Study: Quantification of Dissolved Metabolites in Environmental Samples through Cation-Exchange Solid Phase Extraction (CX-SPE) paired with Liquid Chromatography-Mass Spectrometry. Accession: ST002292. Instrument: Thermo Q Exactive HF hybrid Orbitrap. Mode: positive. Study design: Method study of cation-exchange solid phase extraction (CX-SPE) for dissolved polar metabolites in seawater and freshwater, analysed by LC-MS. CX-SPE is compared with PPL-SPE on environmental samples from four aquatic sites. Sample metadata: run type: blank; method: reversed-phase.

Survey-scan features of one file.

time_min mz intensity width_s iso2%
10.93 188.564 2.6e5 2 -
10.93 94.546 1.5e5 17 -
10.93 124.041 1.1e5 5 -
10.94 102.092 1.3e5 2 -
10.94 231.654 8.1e4 5 -
10.94 181.014 7.4e4 3 -
10.94 265.253 5.9e4 4 -
10.94 299.128 5.0e4 4 -
10.94 297.243 2.5e5 8 -
10.95 422.384 7.2e4 4 -
10.95 377.327 1.8e5 4 -
10.95 399.309 1.1e5 4 -
10.95 333.300 9.1e4 5 -
10.95 303.232 9.0e4 7 -
10.95 378.358 7.4e4 3 -
10.95 195.123 5.7e4 4 -
10.96 355.282 1.2e5 4 -
10.96 151.097 7.5e4 3 -
10.96 298.246 5.6e4 7 -
10.97 165.068 1.3e5 355 -
10.97 101.980 7.0e4 3 -
10.97 102.092 1.4e5 3 -
10.97 269.190 1.3e5 5 -
10.98 102.028 1.3e5 10 -
10.98 329.211 1.0e5 5 -
10.98 106.029 9.9e4 176 -
10.98 458.275 6.6e4 4 -
11.00 279.232 2.0e5 11 -
11.00 311.256 9.3e4 3 -
11.00 393.225 8.2e4 4 -
11.00 306.300 5.1e4 5 -
11.01 388.270 2.7e5 5 -
11.01 210.104 1.2e5 2 -
11.01 421.217 5.9e4 3 -
11.01 434.275 5.2e4 12 -
11.01 469.170 5.2e4 3 -
11.01 467.222 2.6e5 3 -
11.01 251.131 1.5e5 3 -
11.01 91.030 1.4e5 6 -
11.01 424.180 6.9e4 3 -
